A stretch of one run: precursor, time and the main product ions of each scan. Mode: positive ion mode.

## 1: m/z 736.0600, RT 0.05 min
above 60% of base peak: m/z 644.0116
25-60%: m/z 622.0280
5-25%: m/z 115.0367,131.0018,149.0138,377.0146,623.0278,645.0106
below 5%: m/z 602.0203,646.0146

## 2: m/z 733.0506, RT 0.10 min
above 60% of base peak: m/z 644.0092
25-60%: m/z 622.0273
5-25%: m/z 115.0360,131.0018,149.0121,377.0153,645.0171
below 5%: m/z 602.0136

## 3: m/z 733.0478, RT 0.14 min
above 60% of base peak: m/z 644.0112
25-60%: m/z 131.0008,622.0259
5-25%: m/z 115.0361,149.0117,377.0139,602.0173,623.0258,645.0098

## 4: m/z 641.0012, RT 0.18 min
above 60% of base peak: m/z 602.0203

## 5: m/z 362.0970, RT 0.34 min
above 60% of base peak: m/z 203.0526
25-60%: m/z 185.0422
5-25%: m/z 123.0557,127.0388,231.0845,261.0280
below 5%: m/z 85.0290,145.0499,158.9964,191.0392,200.0439,201.0066,204.0559,219.0182

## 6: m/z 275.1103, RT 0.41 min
above 60% of base peak: m/z 275.1097
25-60%: m/z 273.0963
5-25%: m/z 86.0958,97.0326,176.0824,230.1388,232.0738
below 5%: m/z 132.9581,143.0184,145.0116,155.0194,161.0645,170.1198,212.1279

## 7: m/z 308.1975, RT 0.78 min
above 60% of base peak: m/z 163.0389
5-25%: m/z 98.9744,112.1131,146.1674,164.0434,166.0828,177.0077,220.0987,234.1096,291.1763,308.1964
below 5%: m/z 165.0421

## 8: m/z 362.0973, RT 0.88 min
above 60% of base peak: m/z 203.0527
25-60%: m/z 185.0408
5-25%: m/z 140.0672,191.0373,261.0298
below 5%: m/z 127.0367,145.0495,158.9981,170.9950,177.0060,182.9956,201.0093,204.0604,219.0170

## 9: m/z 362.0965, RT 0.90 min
above 60% of base peak: m/z 203.0530
25-60%: m/z 185.0425
5-25%: m/z 85.0301,140.0702,158.9965,191.0381,219.0178,261.0303
below 5%: m/z 98.9779,127.0383,170.9959,182.0343,182.9995,200.0479

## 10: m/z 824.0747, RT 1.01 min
above 60% of base peak: m/z 203.0534
25-60%: m/z 644.0104
5-25%: m/z 204.0563,645.0193
below 5%: m/z 207.0750,365.1053

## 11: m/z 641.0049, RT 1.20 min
above 60% of base peak: m/z 602.0212

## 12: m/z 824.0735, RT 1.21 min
above 60% of base peak: m/z 203.0527,622.0290
25-60%: m/z 188.0733,644.0137
5-25%: m/z 189.0766,205.0971,365.1071,623.0349,645.0146
below 5%: m/z 204.0553,205.0622,540.0027,621.9579

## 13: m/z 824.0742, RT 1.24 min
above 60% of base peak: m/z 622.0281
25-60%: m/z 188.0713,203.0528,644.0106
5-25%: m/z 205.0975,623.0270
below 5%: m/z 189.0737,250.0625,645.0152

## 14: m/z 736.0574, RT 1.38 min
above 60% of base peak: m/z 644.0103
5-25%: m/z 115.0371,131.0012,149.0126,602.0215,622.0272,645.0107
below 5%: m/z 167.0167,623.0306

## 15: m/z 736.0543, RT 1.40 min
above 60% of base peak: m/z 644.0103
25-60%: m/z 622.0300
5-25%: m/z 115.0384,131.0012,149.0099,645.0161
below 5%: m/z 158.9741,377.0157,602.0243

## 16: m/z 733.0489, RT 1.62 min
above 60% of base peak: m/z 644.0076
25-60%: m/z 622.0278
5-25%: m/z 131.0013,149.0092,377.0188,645.0079

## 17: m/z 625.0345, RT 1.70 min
above 60% of base peak: m/z 622.0289
5-25%: m/z 477.9908,540.0062,623.0317
below 5%: m/z 393.9711,413.9771,455.9877,475.9945,558.0163

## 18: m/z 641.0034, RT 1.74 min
above 60% of base peak: m/z 602.0251
25-60%: m/z 517.9976

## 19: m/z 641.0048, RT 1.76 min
above 60% of base peak: m/z 602.0254
5-25%: m/z 603.0212

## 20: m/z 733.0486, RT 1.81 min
above 60% of base peak: m/z 644.0085
25-60%: m/z 622.0255
5-25%: m/z 115.0358,131.0024,149.0109,377.0157,386.0240,645.0140
below 5%: m/z 623.0379

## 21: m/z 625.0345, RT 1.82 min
above 60% of base peak: m/z 622.0287
5-25%: m/z 540.0065,623.0312
below 5%: m/z 393.9708,455.9877,475.9927,477.9895,558.0173

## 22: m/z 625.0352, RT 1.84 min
above 60% of base peak: m/z 622.0288
5-25%: m/z 540.0063,623.0319
below 5%: m/z 393.9708,455.9882,475.9933,477.9894,558.0165

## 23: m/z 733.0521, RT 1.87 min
above 60% of base peak: m/z 644.0090
25-60%: m/z 622.0295
5-25%: m/z 115.0364,131.0022,149.0108,377.0145,602.0259,623.0345,645.0206
below 5%: m/z 220.9375

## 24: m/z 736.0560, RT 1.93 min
above 60% of base peak: m/z 644.0095
25-60%: m/z 622.0295
5-25%: m/z 115.0360,131.0016,149.0110,377.0200,645.0124
below 5%: m/z 167.0268,539.9886,623.0359

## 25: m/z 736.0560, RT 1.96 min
above 60% of base peak: m/z 644.0090
25-60%: m/z 622.0306,645.0090
5-25%: m/z 115.0363,131.0026,149.0128,167.0244,377.0181,623.0328

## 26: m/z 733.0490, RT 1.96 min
above 60% of base peak: m/z 644.0095
25-60%: m/z 622.0286
5-25%: m/z 115.0362,131.0036,149.0147,377.0138,602.0187,645.0105
below 5%: m/z 623.0238

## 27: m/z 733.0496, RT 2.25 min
above 60% of base peak: m/z 644.0149
5-25%: m/z 115.0382,131.0011,149.0124,377.0199,602.0212,622.0278,623.0323,645.0186

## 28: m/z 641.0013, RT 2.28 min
above 60% of base peak: m/z 602.0236
25-60%: m/z 622.0317

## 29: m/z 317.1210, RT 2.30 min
above 60% of base peak: m/z 317.1210
5-25%: m/z 136.9328,159.0689,203.0538,216.1226

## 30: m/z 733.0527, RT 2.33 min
above 60% of base peak: m/z 644.0083
25-60%: m/z 622.0279
5-25%: m/z 115.0377,131.0023,149.0114,377.0174,623.0357,645.0115

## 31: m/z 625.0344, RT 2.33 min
above 60% of base peak: m/z 622.0289
5-25%: m/z 540.0058,623.0317
below 5%: m/z 393.9715,475.9936,477.9897,558.0173

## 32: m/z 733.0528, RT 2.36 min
above 60% of base peak: m/z 644.0114
25-60%: m/z 622.0230
5-25%: m/z 115.0366,131.0015,149.0127,151.0108,602.0265,623.0291,645.0116
below 5%: m/z 377.0200

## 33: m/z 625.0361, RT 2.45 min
above 60% of base peak: m/z 622.0289
5-25%: m/z 540.0066,623.0319
below 5%: m/z 393.9721,455.9878,475.9950,477.9894,558.0172

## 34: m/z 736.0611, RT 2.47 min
above 60% of base peak: m/z 644.0099
25-60%: m/z 622.0303
5-25%: m/z 115.0378,131.0022,149.0142,377.0136,602.0266,623.0312,645.0125

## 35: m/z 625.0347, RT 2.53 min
above 60% of base peak: m/z 622.0288
5-25%: m/z 540.0066,623.0320
below 5%: m/z 393.9716,455.9888,475.9936,477.9894,558.0176

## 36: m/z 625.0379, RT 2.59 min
above 60% of base peak: m/z 622.0288
5-25%: m/z 540.0066,623.0319
below 5%: m/z 393.9720,455.9878,475.9946,477.9899,558.0164

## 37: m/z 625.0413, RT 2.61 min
above 60% of base peak: m/z 622.0287
5-25%: m/z 540.0063,623.0321
below 5%: m/z 393.9711,455.9877,475.9937,477.9895,558.0171

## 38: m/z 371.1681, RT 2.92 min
above 60% of base peak: m/z 371.1671
below 5%: m/z 70.0661,214.9564,247.9315,310.9836,331.9519

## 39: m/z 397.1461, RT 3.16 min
above 60% of base peak: m/z 397.1466
25-60%: m/z 234.0875
5-25%: m/z 72.9384,115.9582,149.0114,167.0222,185.0391,235.0954,247.9299,291.9454

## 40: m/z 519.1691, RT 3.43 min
above 60% of base peak: m/z 519.1698
25-60%: m/z 457.1686,517.2252
5-25%: m/z 131.0504,161.0603,183.1472,185.0457,211.1440,357.1088,375.1337,458.1722,459.1505,501.1590,516.2140

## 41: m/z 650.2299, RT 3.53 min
above 60% of base peak: m/z 331.1006
25-60%: m/z 341.0627,483.1087
5-25%: m/z 110.0603,127.0386,145.0485,200.0711,218.0811,323.0523,332.1026,337.0516,342.0681,484.1086,503.1258

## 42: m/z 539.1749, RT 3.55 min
above 60% of base peak: m/z 539.1740
5-25%: m/z 87.0578,232.0705,233.0778,344.0966,361.0861,395.1355,455.1840,477.1794,478.1784,479.1579,508.1625

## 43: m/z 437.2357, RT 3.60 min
above 60% of base peak: m/z 437.2365
5-25%: m/z 120.0818,221.1300
below 5%: m/z 85.0298,86.0974,121.0814,140.0748,151.0389,162.1012,177.0575,251.1402,269.1507,270.1499,378.1673

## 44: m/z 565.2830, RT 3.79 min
above 60% of base peak: m/z 565.2825
5-25%: m/z 127.0382,313.0757,397.0905
below 5%: m/z 147.1157,158.9606,433.1120

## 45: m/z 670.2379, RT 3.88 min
above 60% of base peak: m/z 203.0527
25-60%: m/z 493.1840
5-25%: m/z 449.1956,494.1871,511.1932,622.0295,629.2552
below 5%: m/z 185.0411,204.0566,415.1741,425.1996,450.2026,623.0346,630.2569

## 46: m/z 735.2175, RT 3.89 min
above 60% of base peak: m/z 587.1789
25-60%: m/z 525.1812,543.1915,569.1703,588.1837,644.0109
5-25%: m/z 158.9959,430.1556,483.1723,501.1779,544.1938,622.0253,689.2177,707.2249

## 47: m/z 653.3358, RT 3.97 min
above 60% of base peak: m/z 653.3336
5-25%: m/z 136.0769,177.0538
below 5%: m/z 193.0841,207.0648

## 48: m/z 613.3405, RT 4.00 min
above 60% of base peak: m/z 613.3371
5-25%: m/z 291.1244,303.0876,453.1711
below 5%: m/z 177.0536,304.0923,306.9397,600.2665

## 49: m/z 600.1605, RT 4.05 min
above 60% of base peak: m/z 331.0990
25-60%: m/z 273.0768,295.0592,483.1088
5-25%: m/z 329.0378,332.1024,337.0582,347.0398,446.1017,457.1135,484.1152
below 5%: m/z 296.0583,301.0571,441.1129

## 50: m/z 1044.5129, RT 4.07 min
above 60% of base peak: m/z 1044.5148
below 5%: m/z 429.2093,644.0029

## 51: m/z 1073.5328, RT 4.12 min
above 60% of base peak: m/z 1073.5325
below 5%: m/z 355.1752,362.2061,386.2085,644.0052,1058.0264,1065.5325,1070.5234,1071.5144

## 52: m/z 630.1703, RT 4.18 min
above 60% of base peak: m/z 303.0869,331.1004
25-60%: m/z 325.0713,483.1116
5-25%: m/z 153.0183,177.0544,304.0888,341.0321,359.0457,377.0561,395.0649,476.1141,487.1226,503.0853

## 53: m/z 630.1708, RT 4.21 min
above 60% of base peak: m/z 331.1009
25-60%: m/z 303.0836,325.0691,483.1085
5-25%: m/z 163.0390,259.0779,304.0874,332.1040,337.0560,379.1242,487.1169,581.1483,622.0342

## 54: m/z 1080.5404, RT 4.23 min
above 60% of base peak: m/z 1080.5394
below 5%: m/z 132.9852,458.2730,634.1855,1049.4926

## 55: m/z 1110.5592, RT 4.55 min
above 60% of base peak: m/z 1110.5586
below 5%: m/z 120.0806,333.1563,372.1959,429.2119,458.2838,557.2744,626.2945,644.3040,1088.0469,1088.5369,1089.0464,1101.5319,1102.0536

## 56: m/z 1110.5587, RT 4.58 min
above 60% of base peak: m/z 1110.5598
below 5%: m/z 120.0812,222.1254,333.1576,372.1907,429.2162,446.2415,458.2889,557.2751,626.2957,644.3034,1073.5284,1088.5449,1101.5656

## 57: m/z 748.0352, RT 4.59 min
above 60% of base peak: m/z 748.0345
25-60%: m/z 120.0808
5-25%: m/z 86.0981,121.0844,197.1289,216.0977,372.2016,557.2704,622.0341,664.3527,664.8531,734.3604,744.4015,744.9055

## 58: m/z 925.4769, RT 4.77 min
above 60% of base peak: m/z 925.4779
5-25%: m/z 226.9548,331.0848,484.3118,907.4702,908.4612,922.0167,923.0106

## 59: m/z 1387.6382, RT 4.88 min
above 60% of base peak: m/z 431.3162
25-60%: m/z 413.3069,432.3195
5-25%: m/z 147.0662,253.1938,271.2059,273.0984,309.1184,325.1132,414.3083,575.3591,593.3689,594.3708,755.4216

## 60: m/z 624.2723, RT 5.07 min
above 60% of base peak: m/z 622.0291
5-25%: m/z 540.0065
below 5%: m/z 393.9721,455.9879,475.9948,477.9898,558.0179

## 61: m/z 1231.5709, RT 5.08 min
above 60% of base peak: m/z 1231.5676

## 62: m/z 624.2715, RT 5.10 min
above 60% of base peak: m/z 622.0284
5-25%: m/z 540.0060
below 5%: m/z 393.9713,475.9934,477.9889,558.0162

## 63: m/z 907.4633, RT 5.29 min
above 60% of base peak: m/z 907.4694
below 5%: m/z 906.4759

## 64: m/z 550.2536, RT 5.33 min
above 60% of base peak: m/z 184.0735
5-25%: m/z 104.1061,159.0931,536.3293
below 5%: m/z 125.0014,253.1925,304.9009

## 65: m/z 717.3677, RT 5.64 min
above 60% of base peak: m/z 717.3679
below 5%: m/z 86.0977,250.1144,250.1766,373.2974,555.3157,556.3184

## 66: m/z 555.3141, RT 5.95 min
above 60% of base peak: m/z 184.0726,501.2588,555.3177
25-60%: m/z 104.1067
5-25%: m/z 86.0987,105.1119,124.9978,146.9816,185.0788,377.2717,464.2357,465.2461

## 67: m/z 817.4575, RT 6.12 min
above 60% of base peak: m/z 817.4564
below 5%: m/z 197.0789

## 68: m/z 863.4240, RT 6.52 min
above 60% of base peak: m/z 863.4271
5-25%: m/z 283.0172,603.5338,604.5403
below 5%: m/z 226.9498,539.3179,859.5279,860.5322

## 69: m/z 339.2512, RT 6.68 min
above 60% of base peak: m/z 339.2517
5-25%: m/z 81.0718,136.9332,154.9425,192.9562,210.9739,239.9934,337.2071
below 5%: m/z 319.2011

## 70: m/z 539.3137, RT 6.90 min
above 60% of base peak: m/z 483.2483
25-60%: m/z 104.1071
5-25%: m/z 146.9817,337.2738,484.2515
below 5%: m/z 86.0969,184.0751,338.2781,439.2212,473.1977,502.3279

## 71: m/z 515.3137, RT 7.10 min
above 60% of base peak: m/z 459.2486
25-60%: m/z 104.1072,313.2747
5-25%: m/z 86.0972,146.9819,184.0733,460.2514
below 5%: m/z 314.2796,415.2212,478.3308

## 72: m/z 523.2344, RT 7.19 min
above 60% of base peak: m/z 184.0734
5-25%: m/z 104.1073,185.0765
below 5%: m/z 86.0968,124.9998,258.1094,339.2902,504.3441

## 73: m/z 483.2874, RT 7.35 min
above 60% of base peak: m/z 313.2736
25-60%: m/z 483.2879
5-25%: m/z 98.9844,155.0116,173.0225,314.2794,353.2280
below 5%: m/z 95.0861,239.2364,339.2995

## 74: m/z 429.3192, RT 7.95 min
above 60% of base peak: m/z 429.3200
5-25%: m/z 311.2960
below 5%: m/z 90.9822,312.2992,339.2210

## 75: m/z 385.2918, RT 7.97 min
above 60% of base peak: m/z 385.2928
5-25%: m/z 324.3268
below 5%: m/z 297.2816

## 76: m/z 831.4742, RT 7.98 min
above 60% of base peak: m/z 831.4731
25-60%: m/z 184.0747
5-25%: m/z 313.2749,504.3548,507.4029,575.2357,577.5158
below 5%: m/z 575.5010,782.5502,809.5865

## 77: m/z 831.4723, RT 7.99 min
above 60% of base peak: m/z 831.4741
25-60%: m/z 184.0744
5-25%: m/z 226.9536,507.3972,575.2336,575.5005,577.5223
below 5%: m/z 247.2389,475.2154,504.3408,520.3367,829.0474

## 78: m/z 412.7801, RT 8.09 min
above 60% of base peak: m/z 339.2216
25-60%: m/z 321.2101,357.2328
5-25%: m/z 86.0961,121.1027,125.0012,163.0152,184.0723,224.1045,322.2152,340.2294,341.2291

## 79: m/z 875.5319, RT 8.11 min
above 60% of base peak: m/z 875.5273
25-60%: m/z 808.5861
5-25%: m/z 146.9807,184.0750,309.2788,310.2826,603.5272,625.5181,749.5068,750.5154,809.5858
below 5%: m/z 596.2496,810.5931,873.5002

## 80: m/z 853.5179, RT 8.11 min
above 60% of base peak: m/z 853.5108
25-60%: m/z 309.2811
5-25%: m/z 146.9816,184.0741,283.0196,504.3388,577.5207,599.5031,723.4894,782.5696,783.5792,818.4830,850.4994
below 5%: m/z 787.9727

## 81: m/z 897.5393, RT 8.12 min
above 60% of base peak: m/z 897.5394
25-60%: m/z 895.5041
5-25%: m/z 309.2797,723.4940,782.5782,808.5746
below 5%: m/z 133.0852,310.2841,809.5947,894.5313,895.0247

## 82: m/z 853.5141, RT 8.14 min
above 60% of base peak: m/z 853.5104
5-25%: m/z 133.0850,184.0712,283.0182,309.2761,310.2881,531.3985,599.4965,723.4938,782.5635,783.5723
below 5%: m/z 109.1010,226.9501,850.5137

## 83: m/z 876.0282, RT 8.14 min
above 60% of base peak: m/z 876.0236
25-60%: m/z 808.5798
5-25%: m/z 146.9816,309.2806,749.5044,809.5912,810.5856
below 5%: m/z 184.0724,286.9847,310.2786,504.3456,625.5167,750.5123,873.5195

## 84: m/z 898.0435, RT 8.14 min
above 60% of base peak: m/z 898.0422
5-25%: m/z 184.0740,309.2795,831.4956,895.5078,896.5076
below 5%: m/z 146.9801,615.2609,831.9998

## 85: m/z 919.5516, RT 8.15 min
above 60% of base peak: m/z 919.5519
5-25%: m/z 133.0911,146.9826,309.2774,782.5664,808.5830
below 5%: m/z 310.2874,599.5024,603.5383,809.5882,853.5201,854.5181,917.0440,917.5463

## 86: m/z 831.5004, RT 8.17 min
above 60% of base peak: m/z 831.5007
25-60%: m/z 184.0733
5-25%: m/z 309.2806,310.2865,575.5000,577.5181
below 5%: m/z 87.0448,133.0850,146.9806,163.1496,185.0800,209.0791,782.5708,828.5110

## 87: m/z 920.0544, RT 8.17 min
above 60% of base peak: m/z 920.0524
5-25%: m/z 133.0874,309.2790,782.5670
below 5%: m/z 146.9851,178.1149,310.2774,603.5349,783.5731,808.5900,809.5955,853.5272,854.0082,916.5410

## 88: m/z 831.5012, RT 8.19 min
above 60% of base peak: m/z 831.4993
25-60%: m/z 184.0730
5-25%: m/z 309.2786
below 5%: m/z 89.0610,185.0767,239.2374,265.2513,310.2809,575.5014,577.5178,765.9535,782.5676,828.4994,828.9927

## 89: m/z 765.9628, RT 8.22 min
above 60% of base peak: m/z 184.0735,765.9620
25-60%: m/z 185.0764
5-25%: m/z 186.0798,309.2798,339.2225,504.3440,762.5933
below 5%: m/z 89.0621,310.2817,321.2121,335.1658,505.3483,763.6014

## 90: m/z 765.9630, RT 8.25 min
above 60% of base peak: m/z 184.0738,765.9632
25-60%: m/z 185.0773
5-25%: m/z 125.0023,186.0790,309.2775,762.5988
below 5%: m/z 195.0013,459.2493,577.5232,699.4011,699.9307,762.4504,763.5908

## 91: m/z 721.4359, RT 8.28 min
above 60% of base peak: m/z 721.4360
5-25%: m/z 184.0736,308.2941,309.2769,313.2749,314.2813,321.2161,504.3482,577.5157,625.5082,718.4267
below 5%: m/z 310.9311,339.2181,365.1107

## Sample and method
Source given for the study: food metagenome
Acquired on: maXis
Study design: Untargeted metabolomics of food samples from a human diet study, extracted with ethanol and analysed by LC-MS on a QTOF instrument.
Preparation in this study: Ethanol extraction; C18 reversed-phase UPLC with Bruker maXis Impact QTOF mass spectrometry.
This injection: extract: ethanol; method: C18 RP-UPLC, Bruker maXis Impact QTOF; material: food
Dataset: ONR - Human Diet - QTOF
